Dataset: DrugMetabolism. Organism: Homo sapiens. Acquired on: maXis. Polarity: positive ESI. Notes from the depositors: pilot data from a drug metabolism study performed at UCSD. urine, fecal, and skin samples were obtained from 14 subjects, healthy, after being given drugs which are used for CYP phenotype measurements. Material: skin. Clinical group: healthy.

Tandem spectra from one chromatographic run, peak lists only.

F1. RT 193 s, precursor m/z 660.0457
    80.049=1581
    89.055=4445
    133.080=5471
    144.073=2450
    166.087=1908
    175.098=1980
    177.110=6422
    188.101=3004
    199.126=1553
    210.117=1952
    221.137=2465
    232.129=1510
    254.140=2036
    287.182=1325
    349.195=1153
    658.025=3332
    658.368=2621
    660.038=10000

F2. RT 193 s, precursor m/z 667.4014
    87.040=1141
    89.054=4751
    102.064=2771
    124.076=1674
    133.083=10000
    144.073=1196
    146.093=1130
    155.096=2489
    161.112=1087
    166.088=1434
    177.112=6338
    188.104=1218
    190.119=1185
    199.123=2032
    221.137=3250
    232.129=1511
    265.164=3630
    665.359=1337

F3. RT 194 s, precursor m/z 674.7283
    89.053=4857
    102.058=1335
    133.082=10000
    144.075=1641
    166.088=1991
    177.108=4988
    188.102=2822
    199.124=2276
    210.117=2384
    221.136=3305
    335.184=2188
    337.106=1531
    349.161=1509
    351.212=1707
    363.176=1466
    365.142=4025
    463.247=1335
    673.038=4224

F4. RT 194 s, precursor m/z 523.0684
    80.048=1594
    87.038=1081
    89.055=3628
    102.064=4797
    124.076=5635
    133.083=10000
    146.090=1500
    155.098=2074
    166.090=1770
    168.106=959
    177.110=5391
    188.100=1418
    199.126=858
    210.115=1223
    221.138=1439
    521.227=811
    521.282=2433
    521.344=1088

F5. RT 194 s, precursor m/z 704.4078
    89.053=2610
    124.076=1923
    133.083=6084
    144.073=4058
    166.089=4092
    177.108=1641
    188.104=1923
    221.137=2469
    243.142=1764
    254.144=2222
    261.148=1605
    365.134=1887
    389.194=1658
    391.200=1428
    702.051=1534
    702.389=1958
    702.725=2505
    704.397=10000

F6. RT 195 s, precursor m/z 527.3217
    80.049=3604
    87.036=1414
    89.055=6206
    102.064=2466
    124.079=3069
    133.081=10000
    144.073=3430
    146.092=2896
    166.089=3430
    168.105=1776
    177.110=5396
    188.104=1396
    199.122=3208
    221.137=2362
    232.132=2086
    525.224=1500
    525.272=1466
    525.303=1655

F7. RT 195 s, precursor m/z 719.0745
    89.053=5325
    117.087=2372
    124.078=3089
    133.083=5784
    155.100=1928
    166.090=2748
    177.110=5052
    210.117=2730
    219.118=1587
    221.135=2252
    232.128=2782
    243.154=2066
    265.145=1570
    413.214=1621
    716.726=2644
    717.073=4761
    717.408=4862
    719.074=10000

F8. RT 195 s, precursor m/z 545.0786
    80.049=2474
    87.039=1746
    89.054=7476
    102.063=3303
    124.077=4563
    131.068=999
    133.082=10000
    144.073=1273
    146.092=4543
    155.097=4780
    166.087=947
    168.105=976
    177.110=6279
    188.104=983
    199.123=1775
    221.139=3176
    337.105=3518
    543.295=1054

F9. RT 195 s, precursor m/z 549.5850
    80.050=974
    87.037=1367
    89.055=4993
    102.063=1921
    124.077=3142
    133.083=4912
    144.074=2844
    146.092=2405
    155.097=1177
    166.088=2742
    168.106=833
    177.109=4790
    188.101=1743
    210.116=1476
    221.136=2023
    232.131=865
    233.079=1381
    337.105=10000

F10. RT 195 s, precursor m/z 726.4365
    87.040=3000
    89.053=3579
    102.063=2764
    133.083=10000
    144.071=1710
    146.088=2263
    155.100=3870
    177.111=6895
    199.123=1921
    212.132=1737
    221.138=3738
    243.149=5396
    265.164=3975
    327.207=1869
    417.153=1710
    643.257=4026
    644.268=3105
    724.398=2448

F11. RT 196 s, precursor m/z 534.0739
    80.049=2751
    87.039=1422
    89.055=7769
    102.063=3687
    124.077=2700
    131.069=758
    133.084=10000
    142.085=976
    144.077=1121
    146.092=1641
    155.096=2793
    168.106=1163
    177.111=7427
    178.118=862
    188.102=1007
    199.122=1277
    321.166=820
    532.285=696

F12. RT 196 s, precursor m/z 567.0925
    80.048=1814
    87.038=1126
    89.054=7085
    102.063=2908
    124.077=3901
    133.083=10000
    144.074=1216
    146.091=3474
    155.096=3562
    166.089=1099
    168.104=1750
    177.111=7139
    188.103=1039
    199.123=2561
    210.114=930
    221.137=2703
    243.151=1213
    565.360=806

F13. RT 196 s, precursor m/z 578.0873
    80.049=1588
    87.039=1512
    89.055=6182
    102.063=2384
    124.077=4033
    133.083=10000
    134.085=678
    146.091=3655
    155.097=2576
    166.089=1549
    168.107=972
    177.110=6050
    188.102=1157
    190.119=779
    199.124=2070
    221.138=2856
    265.166=1037
    365.135=1223

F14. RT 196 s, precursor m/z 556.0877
    80.049=2549
    87.039=2690
    89.055=6802
    102.062=3877
    111.072=1422
    117.086=1833
    124.078=4888
    133.082=9634
    144.074=1833
    146.093=5112
    155.097=2974
    168.105=1375
    177.111=10000
    188.098=1750
    199.122=2091
    221.143=2408
    553.336=2291
    554.305=1481

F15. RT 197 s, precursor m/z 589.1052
    80.049=1155
    87.039=1650
    89.054=7412
    102.063=1892
    124.078=3369
    133.083=10000
    144.072=942
    146.091=3154
    155.096=3464
    166.088=1364
    168.106=1694
    177.111=8936
    178.113=911
    188.100=1248
    199.124=2106
    210.115=1082
    221.136=3174
    243.151=1582

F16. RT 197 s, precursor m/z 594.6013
    80.048=2223
    89.055=6436
    102.063=3015
    124.078=2961
    133.082=10000
    144.075=4341
    146.092=3149
    155.097=2834
    166.090=2781
    168.103=2192
    177.111=6826
    188.100=4250
    199.123=1462
    210.115=1484
    221.136=2744
    232.129=1914
    265.164=1417
    365.134=2095

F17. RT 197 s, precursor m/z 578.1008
    80.049=1580
    87.039=1394
    89.054=7319
    102.063=2308
    124.078=4109
    133.082=10000
    144.074=1187
    146.091=3081
    155.097=4753
    168.104=1572
    175.091=936
    177.109=5962
    199.125=2302
    221.136=1622
    243.149=1015
    337.105=1708
    365.134=2202
    575.321=1072

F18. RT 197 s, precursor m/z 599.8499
    80.049=1079
    87.038=876
    89.055=6665
    102.063=2437
    124.077=4060
    133.083=10000
    146.091=2954
    155.096=3579
    166.088=1617
    175.092=908
    177.110=8169
    188.101=1027
    190.118=981
    199.124=2778
    210.115=1154
    221.138=1738
    232.127=984
    243.151=1053

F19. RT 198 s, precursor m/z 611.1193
    80.049=2242
    87.038=1573
    89.054=6733
    102.063=3030
    124.077=4473
    133.083=10000
    144.075=1103
    146.090=2695
    155.096=3696
    166.088=1442
    168.104=1764
    177.110=7773
    188.103=1161
    190.118=1084
    199.125=3523
    221.137=4216
    243.151=1326
    265.161=1505

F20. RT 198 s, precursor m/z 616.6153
    87.039=1148
    89.054=6812
    102.063=2019
    124.076=2620
    133.083=10000
    144.074=2219
    146.090=3245
    155.097=2203
    166.089=2327
    177.110=7451
    188.101=2419
    199.123=2050
    210.113=3142
    221.139=3120
    232.125=1394
    254.140=2280
    265.165=1364
    540.009=1356

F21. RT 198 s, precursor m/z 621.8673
    80.049=1427
    87.039=1349
    89.054=7894
    102.063=3252
    124.078=2826
    133.082=10000
    144.074=1486
    146.090=2603
    155.096=3043
    168.104=1193
    177.110=7966
    190.117=1068
    199.122=2000
    221.137=3364
    232.129=1146
    243.153=1201
    540.008=3848
    558.011=1052

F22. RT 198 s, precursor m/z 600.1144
    80.048=1519
    87.039=1783
    89.055=7344
    102.064=4241
    124.079=3691
    133.083=10000
    134.092=1025
    146.091=3396
    155.098=3662
    166.087=1527
    177.110=6880
    199.122=1670
    210.116=1461
    221.137=2324
    243.153=1034
    309.192=1215
    597.325=1318
    597.360=2012

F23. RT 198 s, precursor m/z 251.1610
    97.059=265
    133.107=442
    145.067=427
    165.128=471
    177.101=412
    180.990=309
    191.107=412
    201.040=368
    205.088=457
    206.152=294
    218.081=339
    222.181=265
    225.096=309
    232.069=766
    234.154=324
    245.065=412
    251.160=10000

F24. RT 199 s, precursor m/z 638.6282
    87.036=1538
    89.054=5786
    102.065=2476
    124.078=3474
    133.083=10000
    144.074=2725
    146.089=1801
    155.096=1650
    166.088=2937
    177.110=6787
    181.048=1500
    188.102=3389
    199.124=2712
    210.116=2925
    221.136=1663
    232.125=1450
    265.169=1525
    636.355=1200

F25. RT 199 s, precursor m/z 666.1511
    87.039=1702
    89.054=4524
    102.064=1331
    124.077=2683
    133.082=10000
    144.076=1318
    146.091=2898
    155.097=2793
    166.086=1392
    168.107=1816
    177.111=7446
    188.099=1476
    190.119=1702
    199.124=3296
    210.116=1230
    221.139=3921
    232.127=970
    243.152=1678

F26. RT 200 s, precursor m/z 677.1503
    87.040=1177
    89.055=5713
    102.063=1460
    124.076=2064
    133.084=10000
    144.074=1798
    146.092=2727
    155.095=2415
    166.088=1937
    177.110=6030
    188.102=1642
    199.125=2438
    221.136=4236
    232.127=1956
    243.150=1847
    265.163=1575
    365.137=1316
    675.640=1026

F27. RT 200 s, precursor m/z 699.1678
    87.039=2084
    89.055=5479
    102.064=1829
    124.077=3315
    133.083=10000
    146.091=1753
    155.096=3645
    166.087=2205
    168.106=1719
    177.110=9331
    188.102=1053
    199.124=2917
    221.137=5503
    232.130=1528
    243.150=2314
    254.141=1875
    265.164=1805
    276.156=1146

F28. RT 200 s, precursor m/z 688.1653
    89.055=7314
    102.063=3225
    124.076=5073
    133.083=9961
    144.074=1687
    146.090=3630
    155.094=3267
    166.088=2563
    168.105=1404
    177.110=10000
    188.102=1633
    190.119=1741
    199.123=3887
    210.116=2213
    221.137=4507
    243.149=1821
    265.158=1309
    686.633=1525

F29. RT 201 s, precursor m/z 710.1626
    89.054=5347
    102.062=1344
    124.076=2847
    133.082=10000
    144.074=1654
    146.091=2045
    155.097=3345
    166.087=2428
    168.103=1351
    177.110=7134
    188.101=1755
    199.126=1272
    210.115=1965
    221.136=3308
    232.128=1055
    243.148=1438
    265.163=1431
    708.643=1510

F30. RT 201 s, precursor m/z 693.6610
    80.049=4272
    87.039=4365
    89.054=10000
    102.062=4436
    124.077=2583
    133.084=9648
    144.076=4741
    155.094=2324
    166.090=5376
    168.100=2371
    177.111=9673
    199.125=3450
    221.136=4531
    232.127=3193
    254.142=3027
    276.152=2159
    393.200=1666
    691.380=2981

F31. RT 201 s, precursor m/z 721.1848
    89.054=7324
    102.063=2395
    117.087=2205
    124.077=3972
    133.082=10000
    146.091=2642
    155.096=2600
    166.090=1718
    168.105=2766
    177.111=8647
    199.125=2610
    210.117=1825
    221.138=3865
    243.149=1750
    265.164=3005
    287.176=1709
    309.190=2213
    719.675=2494

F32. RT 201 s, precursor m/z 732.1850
    87.038=1577
    89.055=5205
    113.055=1414
    124.077=1993
    133.083=10000
    144.076=1602
    146.089=2981
    155.098=3015
    166.089=1405
    177.110=6553
    188.103=1797
    190.119=1152
    199.123=3301
    221.139=4780
    232.130=1414
    243.151=2402
    265.163=1821
    730.683=1119

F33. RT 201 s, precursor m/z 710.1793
    87.039=1433
    89.055=7622
    102.063=3535
    124.075=3093
    133.083=10000
    142.090=1498
    144.072=1759
    146.090=3079
    155.097=3145
    168.102=2247
    177.111=7344
    190.117=2443
    199.125=2720
    210.114=2296
    221.138=3647
    232.133=2036
    287.178=1743
    708.659=1628

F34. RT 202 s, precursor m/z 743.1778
    87.039=1813
    89.055=4966
    102.064=2062
    124.077=2642
    133.083=10000
    146.092=1306
    155.097=2576
    168.105=2568
    177.111=8857
    188.101=1299
    190.120=1313
    199.122=3000
    212.131=1782
    221.134=2832
    243.147=1974
    265.162=2230
    741.413=1277
    743.175=4365

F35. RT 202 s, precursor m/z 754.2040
    87.039=1793
    89.055=3774
    102.063=3088
    117.089=1105
    124.078=3347
    133.083=10000
    146.090=2959
    155.097=2888
    175.096=1056
    177.110=5977
    188.102=1693
    199.124=3208
    210.115=2529
    221.137=2830
    243.152=1355
    265.165=2898
    353.223=1365
    427.228=2062

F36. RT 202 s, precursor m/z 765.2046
    80.049=1166
    89.054=5967
    102.064=1953
    113.057=1157
    124.077=1575
    131.067=1312
    133.082=10000
    144.073=1788
    146.094=2167
    155.096=1361
    168.105=1342
    177.111=6851
    188.104=2128
    190.117=1584
    221.138=2576
    243.150=2644
    276.155=1205
    763.691=1555

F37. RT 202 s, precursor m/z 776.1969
    87.039=1259
    89.055=4844
    124.076=2500
    133.083=10000
    146.091=2942
    155.096=2144
    175.095=1849
    177.111=9888
    188.100=2335
    190.119=1415
    199.124=3689
    221.137=4480
    243.150=2622
    265.164=1997
    443.194=3628
    444.200=1440
    774.686=1649
    776.188=6660

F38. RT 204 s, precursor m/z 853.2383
    89.055=3463
    117.088=894
    133.082=4972
    146.089=1092
    155.098=1316
    166.087=1049
    177.112=4736
    188.100=1291
    199.124=1483
    210.116=1800
    221.136=1589
    232.131=1123
    243.153=1564
    265.164=1055
    276.152=1185
    309.187=1049
    850.753=1229
    853.238=10000

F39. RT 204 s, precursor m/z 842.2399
    89.055=7295
    102.065=1198
    124.075=1797
    133.082=7627
    144.074=2097
    155.096=1809
    166.087=1428
    175.091=1129
    177.109=5347
    188.103=1348
    199.126=1890
    221.138=2581
    232.127=1625
    243.150=2742
    265.162=2489
    839.998=1383
    840.719=1786
    842.231=10000

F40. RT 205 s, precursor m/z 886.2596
    87.038=999
    89.055=3293
    124.076=887
    133.083=4622
    144.076=1421
    146.091=1145
    155.097=1086
    166.088=2184
    168.104=1215
    177.111=3728
    188.103=1174
    210.116=1086
    221.135=963
    232.125=834
    243.151=1703
    265.143=822
    265.159=1051
    886.250=10000

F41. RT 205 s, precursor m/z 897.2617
    87.040=670
    89.055=2423
    117.087=831
    124.078=909
    133.082=4580
    146.089=1058
    155.095=790
    161.117=629
    166.088=665
    177.109=2725
    188.100=831
    210.113=579
    221.134=1054
    243.147=558
    265.165=670
    894.779=1170
    895.270=641
    897.262=10000

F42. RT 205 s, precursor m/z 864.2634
    87.037=2748
    89.055=6493
    102.061=1773
    117.085=2489
    124.079=1573
    133.082=10000
    146.092=3266
    177.112=8225
    188.102=2451
    199.123=4185
    210.116=4043
    221.137=4960
    243.152=2172
    265.165=4243
    641.215=2748
    860.008=1553
    862.021=2033
    862.745=2272

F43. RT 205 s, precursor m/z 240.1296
    105.029=2512
    117.087=1110
    163.073=10000
    164.077=780

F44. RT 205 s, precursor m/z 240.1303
    105.029=2091
    117.087=1205
    163.073=10000
    164.077=776

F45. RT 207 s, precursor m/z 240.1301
    105.029=2664
    117.087=1396
    163.073=10000
    164.076=760

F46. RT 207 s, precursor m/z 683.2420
    80.049=1394
    89.054=6733
    102.063=3201
    124.078=4941
    133.082=10000
    144.075=1359
    146.092=3884
    155.097=2037
    166.087=1890
    168.104=2487
    175.094=1028
    177.110=7285
    188.102=1538
    190.117=1064
    199.124=2045
    210.115=1869
    221.137=3372
    254.143=1096

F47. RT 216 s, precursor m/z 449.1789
    133.060=591
    191.102=188
    193.119=270
    205.081=214
    233.073=188
    241.138=144
    259.153=151
    297.138=159
    307.160=185
    333.102=273
    347.225=155
    393.158=236
    429.254=584
    433.228=148
    443.197=170
    447.229=720
    447.274=591
    449.180=10000

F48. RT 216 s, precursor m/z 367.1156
    145.058=491
    153.088=388
    161.099=452
    163.074=362
    179.130=375
    180.989=1240
    223.137=737
    237.051=646
    239.127=775
    248.140=465
    280.118=478
    289.098=362
    305.223=439
    334.207=426
    336.200=375
    365.135=10000
    365.190=2080
    367.113=3579

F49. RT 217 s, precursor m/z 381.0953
    81.066=231
    103.046=182
    133.061=176
    137.092=176
    151.108=262
    185.129=182
    219.137=231
    233.076=2505
    234.082=578
    247.081=249
    318.127=201
    336.115=219
    345.243=201
    363.217=182
    379.170=286
    379.202=523
    379.246=304
    381.095=10000

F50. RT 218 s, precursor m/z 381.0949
    90.086=1459
    95.046=682
    121.098=833
    147.068=720
    155.064=701
    197.134=663
    211.101=663
    233.077=3296
    233.141=720
    264.185=814
    321.724=985
    335.219=720
    343.221=757
    344.219=682
    379.177=814
    379.204=2122
    379.257=1042
    381.094=10000

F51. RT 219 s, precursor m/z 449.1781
    89.054=1663
    149.021=1300
    149.057=6064
    150.026=282
    150.061=628
    193.084=1075
    194.086=218
    211.095=282
    237.076=504
    323.130=232
    333.096=514
    341.104=641
    447.184=208
    447.235=941
    449.179=10000

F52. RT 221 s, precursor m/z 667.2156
    169.103=336
    337.105=5303
    337.204=362
    338.108=1266
    353.098=10000
    354.102=3074
    355.106=316
    365.141=459
    479.233=310
    664.398=330
    665.350=569
    665.398=607
    665.441=569

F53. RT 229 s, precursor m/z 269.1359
    95.081=488
    121.100=404
    123.112=657
    125.093=387
    143.064=505
    155.040=1616
    155.144=488
    174.089=404
    180.089=606
    182.063=555
    191.071=555
    195.096=421
    208.139=438
    218.068=404
    251.028=623
    267.155=454
    267.191=606
    269.133=10000

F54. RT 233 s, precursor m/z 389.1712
    85.090=561
    135.017=662
    182.064=662
    183.118=581
    200.104=641
    222.117=662
    228.976=581
    268.148=581
    270.075=721
    275.132=641
    312.230=822
    329.158=842
    333.116=1042
    352.291=982
    367.225=601
    382.221=621
    387.252=641
    389.168=10000

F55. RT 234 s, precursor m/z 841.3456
    177.088=150
    177.110=213
    192.107=154
    235.134=158
    325.162=165
    339.195=308
    460.246=154
    521.970=150
    651.290=158
    661.277=165
    721.298=502
    781.327=1825
    782.324=799
    783.330=147
    838.454=249
    839.312=198
    839.384=257
    841.344=10000

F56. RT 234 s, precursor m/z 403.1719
    81.062=615
    113.090=538
    133.020=961
    143.007=654
    149.057=712
    181.079=673
    229.043=712
    249.061=615
    277.195=596
    297.139=596
    299.158=538
    333.174=673
    351.256=596
    368.699=558
    385.142=538
    401.223=1846
    401.261=807
    403.173=10000

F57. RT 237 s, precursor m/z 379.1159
    105.032=311
    109.098=304
    140.086=453
    163.110=212
    173.132=247
    185.138=212
    213.051=325
    247.135=410
    257.094=368
    258.109=276
    265.152=233
    267.153=247
    301.177=212
    335.209=262
    343.222=240
    377.193=544
    377.226=927
    379.116=10000

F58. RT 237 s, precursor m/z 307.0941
    79.032=512
    87.039=532
    99.076=709
    111.065=591
    138.062=551
    143.087=670
    145.118=571
    151.048=512
    171.012=512
    247.134=551
    261.153=571
    263.083=1299
    283.080=610
    291.197=925
    305.065=610
    305.134=827
    305.160=2578
    307.095=10000

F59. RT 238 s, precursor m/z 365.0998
    90.086=3555
    118.970=1096
    121.067=964
    126.022=964
    135.018=1595
    149.048=997
    153.031=1762
    157.023=997
    231.123=1595
    241.072=1063
    243.093=1063
    280.128=1063
    307.171=1196
    312.232=4021
    325.177=1396
    363.182=1861
    363.210=2758
    365.100=10000

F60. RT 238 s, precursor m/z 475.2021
    89.056=1794
    105.028=977
    117.088=750
    129.065=964
    149.021=1393
    149.056=2490
    163.072=3201
    164.078=1285
    173.134=750
    179.142=683
    193.083=897
    257.101=1111
    355.173=937
    361.125=844
    415.186=2598
    473.289=1432
    473.342=1165
    475.207=10000

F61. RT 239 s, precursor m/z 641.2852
    156.068=1406
    156.136=1194
    214.127=1088
    221.133=1750
    227.065=1167
    315.180=1326
    325.204=1141
    330.301=1061
    337.106=1406
    365.135=2096
    453.182=5410
    454.190=1538
    459.249=1671
    471.179=1644
    638.351=1247
    638.389=1486
    639.325=2917
    641.288=10000

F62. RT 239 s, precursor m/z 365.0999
    90.088=767
    105.032=266
    134.978=323
    137.131=266
    152.991=224
    162.975=355
    180.988=1252
    197.161=234
    211.088=229
    237.049=355
    243.083=182
    255.063=280
    311.160=196
    312.229=164
    344.148=182
    363.172=280
    363.245=468
    365.102=10000

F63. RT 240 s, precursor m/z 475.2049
    149.019=1285
    163.074=5322
    164.078=845
    165.109=547
    219.097=643
    221.116=1024
    232.111=547
    237.079=917
    293.149=547
    355.173=1952
    361.130=762
    415.197=1262
    416.188=655
    472.315=750
    473.243=1012
    473.287=822
    473.315=1440
    475.209=10000

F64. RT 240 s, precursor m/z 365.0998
    90.087=1350
    149.127=540
    152.986=556
    180.987=6892
    197.163=873
    199.002=1698
    211.085=556
    237.051=1572
    255.065=1365
    277.183=540
    285.070=540
    293.114=1270
    311.129=1143
    312.229=2032
    343.183=635
    363.208=1048
    363.257=730
    365.102=10000

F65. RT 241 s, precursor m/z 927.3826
    268.261=205
    316.287=82
    365.206=89
    371.333=149
    425.233=110
    437.190=190
    517.281=129
    567.261=136
    568.254=123
    627.276=96
    687.297=210
    747.327=189
    807.336=479
    808.339=180
    867.360=1343
    868.363=515
    869.357=273
    927.381=10000

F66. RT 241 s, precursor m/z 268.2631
    95.083=109
    109.045=113
    109.098=145
    123.112=137
    127.107=105
    128.149=105
    128.980=113
    131.082=113
    137.130=101
    147.079=109
    181.065=133
    191.178=125
    195.115=109
    211.206=166
    212.208=174
    227.193=133
    236.087=150
    268.262=10000

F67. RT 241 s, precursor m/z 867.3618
    268.264=233
    365.221=190
    371.321=236
    426.241=141
    437.201=336
    453.171=210
    508.229=121
    627.271=205
    650.745=136
    687.318=187
    725.738=128
    747.315=241
    748.322=223
    807.338=1242
    807.392=154
    808.339=544
    809.349=223
    867.360=10000

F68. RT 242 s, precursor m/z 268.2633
    83.078=673
    123.106=324
    141.122=374
    153.089=486
    155.103=598
    180.103=399
    189.074=361
    189.109=399
    197.010=336
    209.134=311
    211.202=336
    213.072=423
    221.151=436
    236.090=673
    236.116=336
    250.225=336
    257.099=399
    268.265=10000

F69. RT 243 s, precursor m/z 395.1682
    84.055=635
    123.110=846
    137.057=577
    155.065=865
    197.080=750
    227.120=712
    272.075=635
    335.144=1577
    346.115=731
    357.212=769
    366.207=673
    369.204=615
    370.206=1192
    379.281=712
    379.323=615
    392.145=692
    393.226=3250
    395.162=10000

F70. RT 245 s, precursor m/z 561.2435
    151.073=409
    187.051=945
    199.147=783
    227.128=409
    321.153=528
    321.207=425
    335.220=460
    335.246=434
    351.210=749
    381.170=417
    381.186=613
    403.232=409
    421.262=562
    441.207=902
    448.272=409
    501.227=1804
    559.318=2094
    561.245=10000

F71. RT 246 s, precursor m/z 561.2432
    81.066=1246
    156.082=1301
    187.051=1409
    199.144=1193
    279.163=948
    302.164=1003
    321.111=2656
    332.096=1003
    349.120=1003
    441.207=2439
    501.220=2357
    503.297=1057
    505.185=1165
    505.306=1815
    558.307=1003
    558.360=1490
    559.320=6152
    561.245=10000

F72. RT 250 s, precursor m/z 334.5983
    105.029=2232
    106.032=327
    149.057=10000
    150.060=3916
    179.003=401
    197.010=842
    215.021=672
    267.054=659
    285.063=810

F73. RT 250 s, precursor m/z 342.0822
    105.029=9175
    106.034=670
    149.056=10000
    150.060=687
    163.073=1665
    182.971=329
    212.983=932
    220.988=479
    239.000=1798
    265.016=1265
    267.011=312
    281.029=637
    283.025=7935
    284.029=745
    285.032=695
    340.114=911
    342.086=1294

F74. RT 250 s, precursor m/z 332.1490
    105.029=564
    149.057=10000
    150.061=1074
